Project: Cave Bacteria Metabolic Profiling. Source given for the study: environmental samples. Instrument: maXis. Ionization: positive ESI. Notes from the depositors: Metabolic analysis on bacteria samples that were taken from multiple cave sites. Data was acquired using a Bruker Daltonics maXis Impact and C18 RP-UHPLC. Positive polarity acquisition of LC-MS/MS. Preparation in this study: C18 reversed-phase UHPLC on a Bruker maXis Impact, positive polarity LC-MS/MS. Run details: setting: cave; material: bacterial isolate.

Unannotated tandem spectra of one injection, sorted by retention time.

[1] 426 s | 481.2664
#m/e  relative abundance
481.2671  1.00
172.0986  0.16
173.0770  0.11
335.1183  0.10
336.1343  0.10
479.2165  0.10
399.2422  0.09
456.2019  0.08
147.1242  0.08
199.0532  0.08

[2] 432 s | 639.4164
#m/e  relative abundance
639.4163  1.00
301.1443  0.05
184.1073  0.05
553.3133  0.04
365.1383  0.04
467.2116  0.04
258.1170  0.04
577.1213  0.04
624.0339  0.04
315.1272  0.03

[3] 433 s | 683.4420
#m/e  relative abundance
683.4403  1.00
226.9502  0.09
179.1312  0.08
322.2042  0.08
289.1752  0.07
597.3472  0.07
380.2705  0.06
388.9716  0.06
149.0525  0.06
369.2039  0.06

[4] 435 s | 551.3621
#m/e  relative abundance
551.3616  1.00
172.1008  0.04
481.2675  0.04
465.2379  0.04
276.1819  0.04
277.2186  0.04
327.2273  0.04
123.0956  0.03
514.8693  0.03
133.0687  0.03

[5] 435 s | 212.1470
#m/e  relative abundance
120.0823  1.00
212.1468  0.44
168.0829  0.25
121.0847  0.19
169.0897  0.19
93.0577  0.14
133.0549  0.10
116.0366  0.09
95.0392  0.09
155.0996  0.09

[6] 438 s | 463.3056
#m/e  relative abundance
463.3076  1.00
158.0909  0.09
215.0956  0.07
337.1670  0.07
377.1990  0.06
407.2101  0.06
185.1199  0.06
361.2339  0.05
90.0449  0.05
127.0413  0.05

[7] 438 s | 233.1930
#m/e  relative abundance
217.1621  1.00
233.1923  0.69
133.0991  0.18
175.1136  0.18
147.1136  0.18
119.0867  0.17
159.0798  0.17
218.1650  0.17
201.1269  0.16
107.0548  0.14

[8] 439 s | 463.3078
#m/e  relative abundance
463.3065  1.00
301.1439  0.11
337.1690  0.08
186.1230  0.08
361.2109  0.07
254.0973  0.06
353.3172  0.05
352.9436  0.05
120.0816  0.05
177.0204  0.05

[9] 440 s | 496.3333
#m/e  relative abundance
496.3329  1.00
301.1483  0.19
133.0960  0.16
172.0993  0.16
255.1614  0.15
437.2361  0.14
107.0898  0.13
140.0670  0.12
123.1197  0.12
279.0763  0.12

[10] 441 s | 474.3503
#m/e  relative abundance
474.3534  1.00
249.1096  0.18
99.0790  0.13
89.0584  0.13
159.0179  0.12
198.0719  0.12
174.0802  0.12
211.1365  0.12
472.3329  0.12
99.0453  0.12

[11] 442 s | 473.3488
#m/e  relative abundance
473.3498  1.00
172.1031  0.17
333.2327  0.07
164.9248  0.06
87.0446  0.06
335.2533  0.06
403.0524  0.06
99.0829  0.05
207.0464  0.05
171.8868  0.05

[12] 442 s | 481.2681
#m/e  relative abundance
481.2653  1.00
172.1004  0.15
145.1084  0.09
147.0882  0.09
345.2355  0.08
87.0470  0.08
252.1349  0.07
219.1778  0.07
311.9568  0.07
254.1060  0.07

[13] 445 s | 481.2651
#m/e  relative abundance
481.2671  1.00
345.2447  0.12
240.0861  0.07
121.1054  0.07
243.1080  0.06
379.2664  0.06
479.2723  0.06
375.0855  0.05
399.2584  0.05
244.1379  0.05

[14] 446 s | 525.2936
#m/e  relative abundance
525.2947  1.00
172.0949  0.11
268.1212  0.09
434.2922  0.07
254.0987  0.07
445.3602  0.07
315.2375  0.07
269.1149  0.07
89.0609  0.07
484.4178  0.07

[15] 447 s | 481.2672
#m/e  relative abundance
481.2651  1.00
172.0982  0.16
345.2350  0.11
344.2265  0.09
140.9556  0.08
280.0938  0.07
224.1084  0.07
473.7550  0.07
199.1379  0.07
299.1814  0.06

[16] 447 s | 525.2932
#m/e  relative abundance
525.2938  1.00
254.0994  0.12
301.1416  0.08
291.2408  0.07
311.2731  0.06
249.1132  0.06
345.2341  0.05
416.0019  0.05
172.1031  0.05
212.1519  0.05

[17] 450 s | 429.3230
#m/e  relative abundance
429.3224  1.00
311.2993  0.21
172.1085  0.05
371.1864  0.05
343.2256  0.04
427.3393  0.04
255.7780  0.04
90.9810  0.03
339.1931  0.03
427.3044  0.03

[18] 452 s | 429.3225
#m/e  relative abundance
429.3223  1.00
311.2978  0.50
158.9654  0.17
343.2216  0.12
158.0946  0.11
245.0148  0.11
411.3037  0.11
427.3899  0.10
285.1697  0.10
348.1503  0.10

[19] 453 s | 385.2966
#m/e  relative abundance
385.2957  1.00
159.0909  0.14
189.0137  0.13
203.1098  0.11
158.0871  0.10
217.0878  0.10
342.2085  0.10
289.0804  0.10
149.1326  0.10
327.1361  0.10

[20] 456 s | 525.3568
#m/e  relative abundance
525.3561  1.00
172.1002  0.09
297.2410  0.08
254.1021  0.07
301.1666  0.06
240.0836  0.06
389.2620  0.06
81.0681  0.05
127.0370  0.05
228.1378  0.05

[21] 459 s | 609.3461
#m/e  relative abundance
609.3458  1.00
327.2334  0.08
329.2425  0.05
336.8604  0.05
364.2587  0.05
304.1560  0.05
588.4792  0.04
225.1150  0.04
540.2430  0.04
257.1180  0.04

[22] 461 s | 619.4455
#m/e  relative abundance
619.4475  1.00
158.9678  0.13
343.2302  0.12
413.9777  0.12
540.0065  0.11
321.2415  0.11
62.0234  0.09
277.1867  0.09
405.1946  0.09
200.9566  0.09

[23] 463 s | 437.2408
#m/e  relative abundance
437.2407  1.00
212.0999  0.15
105.9636  0.13
386.7755  0.12
435.2401  0.12
327.2498  0.12
184.8996  0.11
319.2318  0.11
172.0995  0.11
225.0587  0.11

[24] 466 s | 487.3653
#m/e  relative abundance
487.3651  1.00
172.0977  0.06
305.1608  0.04
245.1114  0.04
283.0992  0.04
268.1315  0.03
299.2397  0.03
120.9962  0.03
151.1151  0.03
353.2466  0.03

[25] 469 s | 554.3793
#m/e  relative abundance
554.3786  1.00
389.2620  0.11
437.1951  0.06
117.0972  0.05
184.8928  0.05
175.1371  0.05
524.4868  0.05
216.1378  0.05
335.2004  0.05
157.0148  0.04

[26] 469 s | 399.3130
#m/e  relative abundance
399.3141  1.00
80.9592  0.08
205.1326  0.08
217.1091  0.08
105.0696  0.08
192.1214  0.08
109.1074  0.08
177.1129  0.07
252.0762  0.07
271.1616  0.07

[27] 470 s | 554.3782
#m/e  relative abundance
554.3810  1.00
331.2062  0.05
447.2965  0.04
117.0955  0.04
389.2573  0.04
332.2103  0.04
234.1493  0.03
280.1480  0.03
339.1679  0.03
212.1005  0.03

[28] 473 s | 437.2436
#m/e  relative abundance
437.2413  1.00
186.1157  0.11
89.0677  0.09
435.3638  0.09
225.0981  0.07
421.0212  0.07
91.0591  0.07
201.0420  0.07
188.0352  0.07
241.0986  0.06

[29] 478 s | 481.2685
#m/e  relative abundance
481.2690  1.00
172.1034  0.10
170.0860  0.09
329.2758  0.07
90.9782  0.07
194.0795  0.07
274.2006  0.07
107.0490  0.07
197.0539  0.07
226.0710  0.07

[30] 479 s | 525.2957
#m/e  relative abundance
525.2962  1.00
239.2192  0.07
478.2487  0.07
162.8971  0.07
137.0561  0.06
305.2499  0.06
167.0690  0.06
294.1557  0.06
335.1706  0.06
371.2469  0.06

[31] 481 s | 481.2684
#m/e  relative abundance
481.2681  1.00
172.1000  0.27
343.2211  0.19
93.0788  0.09
167.0818  0.09
328.1838  0.08
286.8614  0.08
280.1541  0.07
215.1245  0.07
229.0005  0.07

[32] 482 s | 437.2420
#m/e  relative abundance
437.2415  1.00
184.8936  0.18
222.0427  0.16
255.1721  0.16
218.2675  0.10
227.0887  0.09
105.0696  0.09
150.0278  0.09
123.1180  0.09
219.0523  0.09

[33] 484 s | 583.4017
#m/e  relative abundance
583.4015  1.00
389.2495  0.06
447.2953  0.06
164.9205  0.06
327.2342  0.05
102.0656  0.04
177.9418  0.04
426.6604  0.04
580.3843  0.04
563.3676  0.04

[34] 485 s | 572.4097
#m/e  relative abundance
389.2556  1.00
569.3278  0.75
505.3410  0.72
447.2964  0.52
570.3276  0.52
313.2021  0.51
117.0932  0.36
331.2143  0.34
184.8878  0.32
115.0752  0.30

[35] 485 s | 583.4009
#m/e  relative abundance
583.4009  1.00
389.2538  0.05
186.1306  0.05
89.0630  0.05
133.0886  0.04
371.2448  0.04
581.6644  0.03
505.3392  0.03
313.2062  0.03
447.2903  0.03

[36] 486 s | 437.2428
#m/e  relative abundance
437.2413  1.00
286.8688  0.10
172.1004  0.09
95.0900  0.08
122.1079  0.08
221.0961  0.08
249.1875  0.07
120.0387  0.07
185.0690  0.07
130.0959  0.07

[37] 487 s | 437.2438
#m/e  relative abundance
437.2430  1.00
184.8916  0.15
363.1689  0.11
226.1464  0.10
93.0752  0.09
158.0004  0.08
185.0166  0.08
140.0703  0.08
250.0701  0.08
167.0379  0.08

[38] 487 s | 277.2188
#m/e  relative abundance
149.0251  1.00
150.0304  0.18
121.0340  0.13
121.0668  0.12
189.1219  0.11
57.9627  0.10
106.0705  0.10
107.0884  0.09
137.1031  0.09
93.9499  0.09

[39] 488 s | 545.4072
#m/e  relative abundance
545.4084  1.00
172.0989  0.16
240.0966  0.13
498.5572  0.10
211.1462  0.10
307.1971  0.10
121.0688  0.10
542.5764  0.10
174.0444  0.09
191.0895  0.09

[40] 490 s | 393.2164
#m/e  relative abundance
393.2173  1.00
345.2807  0.15
174.9976  0.15
120.9966  0.14
153.0571  0.13
226.9629  0.13
375.1259  0.12
140.0042  0.12
158.0851  0.12
284.0809  0.12

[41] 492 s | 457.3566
#m/e  relative abundance
457.3556  1.00
184.8900  0.16
224.0582  0.11
261.1313  0.09
371.2623  0.07
313.1949  0.06
146.9128  0.05
173.0307  0.05
321.2599  0.05
329.1713  0.05

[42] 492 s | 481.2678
#m/e  relative abundance
481.2673  1.00
130.0911  0.08
479.2491  0.08
86.0611  0.08
461.4325  0.07
273.1516  0.07
313.1562  0.07
360.3663  0.07
175.0052  0.07
184.8880  0.06

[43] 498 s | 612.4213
#m/e  relative abundance
612.4197  1.00
184.8914  0.06
447.2979  0.04
284.8234  0.04
186.1236  0.03
331.2158  0.03
158.0848  0.03
233.1462  0.03
117.0915  0.02
253.1404  0.02

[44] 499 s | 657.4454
#m/e  relative abundance
323.1906  1.00
267.1276  0.88
415.1822  0.18
527.3073  0.16
163.1140  0.15
324.1940  0.15
416.1805  0.13
268.1279  0.12
471.2452  0.11
149.0636  0.11

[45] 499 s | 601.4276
#m/e  relative abundance
323.1920  1.00
389.2549  0.42
267.1273  0.37
505.3449  0.35
447.3003  0.32
117.0921  0.31
107.0528  0.26
563.3897  0.24
324.1979  0.18
184.8952  0.17

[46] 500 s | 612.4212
#m/e  relative abundance
612.4229  1.00
447.2976  0.04
389.2540  0.04
332.2192  0.02
505.3535  0.02
607.7032  0.02
114.9688  0.02
301.1455  0.02
503.3368  0.02
117.0951  0.02

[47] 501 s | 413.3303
#m/e  relative abundance
413.3304  1.00
410.4743  0.13
172.0992  0.10
85.0758  0.09
106.0788  0.09
162.1426  0.09
184.8979  0.09
289.8160  0.09
279.2112  0.08
282.0316  0.08

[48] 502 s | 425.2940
#m/e  relative abundance
425.2932  1.00
184.8890  0.07
212.8860  0.07
300.8216  0.05
319.1764  0.05
130.0869  0.05
299.1847  0.05
258.1437  0.04
226.0687  0.04
284.1149  0.04

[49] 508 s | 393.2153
#m/e  relative abundance
393.2153  1.00
135.0855  0.12
115.9664  0.10
172.0995  0.10
391.2859  0.10
83.0962  0.10
111.1204  0.09
150.0571  0.09
391.2034  0.09
202.9011  0.08

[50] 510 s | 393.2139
#m/e  relative abundance
393.2139  1.00
391.1954  0.17
184.8933  0.15
144.0981  0.11
312.3344  0.11
189.0070  0.11
254.0970  0.10
95.0881  0.10
107.0472  0.10
186.9168  0.10

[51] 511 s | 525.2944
#m/e  relative abundance
525.2966  1.00
184.8917  0.13
80.9503  0.09
301.1490  0.09
99.1290  0.08
169.0924  0.08
252.8806  0.08
147.1228  0.07
185.8944  0.06
346.7991  0.06

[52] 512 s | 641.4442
#m/e  relative abundance
641.4450  1.00
175.1363  0.07
184.8945  0.05
506.6022  0.04
447.3084  0.04
621.4418  0.04
107.9687  0.04
389.2549  0.04
133.1108  0.03
210.1572  0.03

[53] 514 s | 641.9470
#m/e  relative abundance
641.9479  1.00
184.8893  0.08
505.3393  0.07
506.3533  0.06
389.2557  0.06
284.8264  0.06
117.0920  0.05
564.3829  0.05
640.4066  0.05
447.3020  0.05

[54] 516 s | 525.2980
#m/e  relative abundance
525.2968  1.00
184.8930  0.13
506.8661  0.08
211.1612  0.08
185.0466  0.07
284.8226  0.07
208.0072  0.07
101.0782  0.07
107.9708  0.07
157.9980  0.07

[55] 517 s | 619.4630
#m/e  relative abundance
117.0934  1.00
540.0134  0.99
99.0816  0.89
617.4714  0.85
124.0021  0.68
137.1125  0.67
268.1752  0.65
425.3296  0.65
144.0649  0.64
118.0976  0.59

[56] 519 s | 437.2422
#m/e  relative abundance
437.2432  1.00
213.0918  0.10
85.0903  0.09
202.1203  0.09
207.1462  0.08
256.0876  0.08
435.3358  0.08
173.1409  0.08
283.1572  0.08
137.1332  0.07

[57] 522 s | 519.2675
#m/e  relative abundance
519.2672  1.00
363.1777  0.20
517.3625  0.16
251.0538  0.11
307.1168  0.09
364.1743  0.08
264.1565  0.08
517.2303  0.07
517.4357  0.07
419.2403  0.06

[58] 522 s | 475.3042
#m/e  relative abundance
307.1127  1.00
251.0501  0.93
363.1765  0.66
308.1150  0.35
252.0554  0.20
364.1785  0.15
309.1234  0.12
419.2371  0.08
91.0571  0.07
101.0639  0.06

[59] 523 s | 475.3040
#m/e  relative abundance
307.1137  1.00
251.0514  0.84
363.1785  0.61
308.1179  0.23
252.0551  0.21
364.1834  0.19
186.1176  0.07
473.2051  0.06
419.2431  0.05
319.1089  0.05

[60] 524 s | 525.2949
#m/e  relative abundance
525.2968  1.00
184.8925  0.12
523.5978  0.09
172.0990  0.07
522.6057  0.07
523.3270  0.07
123.1227  0.07
264.1247  0.07
342.7850  0.07
107.0493  0.06
